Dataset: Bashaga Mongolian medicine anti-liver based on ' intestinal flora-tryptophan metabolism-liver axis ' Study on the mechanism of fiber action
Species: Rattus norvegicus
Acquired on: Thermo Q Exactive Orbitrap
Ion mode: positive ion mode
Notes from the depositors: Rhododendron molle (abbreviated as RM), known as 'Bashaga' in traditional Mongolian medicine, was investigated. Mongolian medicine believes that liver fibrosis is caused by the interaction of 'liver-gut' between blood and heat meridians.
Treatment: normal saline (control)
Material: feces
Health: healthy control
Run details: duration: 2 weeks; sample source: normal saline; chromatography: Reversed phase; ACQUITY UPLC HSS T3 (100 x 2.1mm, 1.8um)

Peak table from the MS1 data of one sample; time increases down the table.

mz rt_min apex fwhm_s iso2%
133.101 7.85 5.2e5 13 -
181.159 7.85 5.2e5 9 -
221.154 7.85 4.2e5 13 -
121.102 7.85 4.1e5 11 -
167.143 7.85 3.6e5 9 -
119.086 7.85 3.3e5 13 -
219.211 7.85 3.2e5 13 -
647.450 7.85 3.2e5 11 -
151.112 7.85 3.1e5 9 -
159.117 7.85 3.1e5 13 -
173.133 7.85 2.9e5 13 -
443.319 7.85 2.8e5 11 -
191.180 7.85 2.7e5 13 -
204.139 7.85 2.2e5 9 -
407.295 7.85 2.2e5 9 -
171.138 7.85 2.2e5 9 -
105.070 7.85 1.9e5 15 -
247.168 7.85 1.9e5 22 -
153.128 7.85 1.9e5 22 -
495.309 7.85 1.8e5 15 -
137.096 7.85 1.8e5 9 -
804.531 7.85 1.5e5 13 -
205.195 7.85 1.5e5 15 -
217.159 7.85 1.4e5 15 -
429.299 7.85 1.1e5 20 -
167.999 7.85 1.1e5 59 -
438.345 7.85 1.0e5 30 -
716.443 7.89 1.4e6 11 11
407.331 7.89 1.1e6 9 -
466.369 7.89 1.1e6 9 -
482.361 7.89 7.6e5 7 -
480.345 7.89 6.8e5 7 -
320.105 7.89 6.8e5 9 -
149.133 7.89 6.6e5 11 -
353.177 7.89 6.0e5 9 -
259.206 7.89 5.7e5 11 -
165.128 7.89 5.2e5 9 -
599.395 7.89 5.2e5 9 -
199.170 7.89 4.1e5 9 -
211.169 7.89 4.1e5 9 -
539.320 7.89 4.0e5 13 -
135.117 7.89 3.9e5 22 -
429.337 7.89 3.9e5 13 -
487.341 7.89 3.8e5 7 -
407.316 7.89 3.7e5 17 -
109.102 7.89 3.7e5 13 -
347.258 7.89 3.4e5 11 -
786.449 7.89 3.1e5 30 -
185.154 7.89 3.0e5 9 -
111.117 7.89 2.9e5 9 -
373.274 7.89 2.9e5 17 -
197.154 7.89 2.8e5 22 -
378.232 7.89 2.7e5 11 -
351.146 7.89 2.6e5 9 -
183.138 7.89 2.3e5 11 -
201.235 7.89 2.2e5 107 -
515.335 7.89 2.2e5 24 -
191.107 7.89 2.1e5 20 -
465.358 7.89 1.9e5 15 -
447.347 7.89 1.9e5 20 -
139.112 7.89 1.8e5 30 -
237.185 7.89 1.7e5 11 -
719.448 7.89 1.6e5 52 -
137.133 7.89 1.5e5 11 -
329.248 7.89 1.5e5 33 -
475.342 7.89 1.5e5 26 -
143.107 7.89 1.5e5 9 -
377.321 7.89 1.4e5 9 -
608.431 7.93 1.0e6 9 -
179.143 7.93 9.3e5 11 -
267.232 7.93 6.4e5 20 -
112.520 7.93 5.6e5 26 -
265.180 7.93 2.9e5 11 -
312.363 7.93 2.5e5 13 -
151.076 7.93 2.4e5 11 -
721.398 7.93 2.2e5 9 -
210.157 7.93 1.4e5 15 -
479.278 7.93 1.3e5 22 -
339.253 7.93 1.2e5 13 -
601.363 7.93 1.2e5 13 -
791.403 7.93 1.2e5 17 -
111.081 7.93 1.0e5 20 -
440.359 7.96 4.6e5 15 -
674.469 7.96 3.2e5 9 -
396.333 8.00 2.8e5 9 -
437.305 8.00 1.2e5 11 -
123.100 8.00 1.0e5 9 -
229.272 8.00 1.0e5 72 -
142.991 8.00 8.7e4 15 -
441.300 8.03 1.4e6 9 -
455.316 8.03 9.9e5 9 -
341.284 8.03 6.0e5 9 -
455.352 8.03 5.5e5 37 -
630.443 8.03 5.0e5 7 -
377.268 8.03 3.8e5 13 -
335.279 8.03 3.7e5 9 -
312.254 8.03 3.0e5 15 -
313.235 8.03 2.2e5 11 -
330.300 8.03 1.0e5 17 -
141.091 8.03 8.8e4 22 -
330.264 8.07 1.4e6 9 -
355.178 8.07 6.8e5 11 -
453.337 8.07 2.8e5 11 -
112.967 8.07 2.0e5 146 -
398.200 8.07 1.6e5 22 -
351.251 8.11 1.7e6 11 -
296.230 8.11 6.0e5 20 -
586.416 8.11 5.7e5 9 -
311.258 8.11 5.3e5 15 -
457.256 8.11 1.6e5 13 -
327.232 8.11 1.5e5 20 -
307.264 8.11 1.0e5 22 -
200.219 8.11 8.3e4 30 -
498.283 8.14 1.6e6 13 -
423.362 8.14 1.0e6 11 -
322.274 8.14 9.9e5 9 -
717.396 8.14 7.2e5 22 -
375.326 8.14 3.1e5 9 -
395.241 8.14 1.7e5 17 -
130.522 8.14 1.6e5 98 -
614.411 8.14 1.5e5 9 -
217.159 8.14 1.3e5 15 -
110.024 8.14 1.2e5 39 -
422.275 8.14 1.1e5 48 -
162.113 8.14 1.0e5 13 -
542.390 8.18 5.7e5 9 -
177.128 8.18 1.1e5 11 -
484.343 8.22 1.2e6 7 -
391.336 8.22 1.0e6 9 -
312.687 8.22 7.5e5 7 -
510.356 8.22 6.2e5 9 -
303.701 8.22 5.8e5 7 -
225.091 8.22 4.8e5 9 -
501.357 8.22 4.8e5 11 -
245.190 8.22 3.9e5 11 -
217.196 8.22 3.1e5 13 -
176.156 8.22 3.0e5 9 -
203.107 8.22 2.8e5 15 -
163.076 8.22 2.4e5 13 -
233.190 8.22 2.4e5 11 -
475.327 8.22 2.3e5 11 -
431.315 8.22 1.9e5 35 -
367.263 8.22 1.8e5 11 -
461.363 8.22 1.6e5 11 -
605.313 8.22 1.3e5 15 -
176.953 8.22 9.9e4 37 -
182.023 8.22 9.5e4 22 -
545.324 8.22 8.7e4 17 -
498.364 8.25 1.2e6 11 -
306.279 8.25 1.0e6 13 -
478.293 8.25 8.7e5 11 -
548.371 8.25 5.3e5 7 -
209.096 8.25 3.5e5 13 -
371.295 8.25 3.5e5 9 -
649.466 8.25 3.5e5 15 -
601.334 8.25 3.0e5 11 -
413.305 8.25 2.2e5 28 -
739.377 8.25 1.6e5 15 -
431.353 8.25 1.6e5 50 -
235.206 8.25 1.5e5 44 -
253.217 8.25 1.5e5 15 -
324.290 8.25 1.4e5 9 -
429.300 8.25 1.2e5 13 -
632.362 8.25 1.2e5 24 -
193.007 8.25 1.2e5 39 -
612.323 8.25 1.0e5 31 -
425.342 8.29 1.8e6 11 -
397.383 8.29 1.1e6 22 -
508.377 8.29 4.9e5 9 -
566.348 8.29 4.5e5 11 -
316.184 8.29 3.8e5 26 -
174.055 8.29 3.0e5 9 -
305.248 8.29 2.3e5 15 -
128.050 8.29 2.2e5 9 -
572.364 8.29 1.4e5 24 -
529.340 8.29 1.3e5 22 -
113.519 8.29 1.2e5 20 -
226.108 8.29 1.0e5 33 -
158.097 8.29 9.8e4 24 -
229.195 8.29 9.4e4 13 -
146.060 8.33 1.9e6 13 -
454.338 8.33 1.7e6 9 -
192.066 8.33 1.4e6 11 -
421.347 8.33 1.1e6 9 -
497.324 8.33 1.1e6 9 -
548.338 8.33 7.4e5 11 -
457.332 8.33 5.1e5 13 -
588.330 8.33 5.0e5 13 -
209.190 8.33 4.8e5 9 -
132.035 8.33 3.1e5 39 -
110.522 8.33 2.3e5 15 -
844.490 8.33 2.3e5 28 -
748.446 8.33 2.0e5 24 -
481.329 8.33 2.0e5 11 -
157.989 8.33 1.5e5 41 -
158.191 8.33 1.4e5 26 -
461.790 8.33 1.1e5 24 -
143.959 8.33 1.0e5 13 -
175.112 8.33 8.7e4 9 -
273.222 8.33 8.2e4 13 -
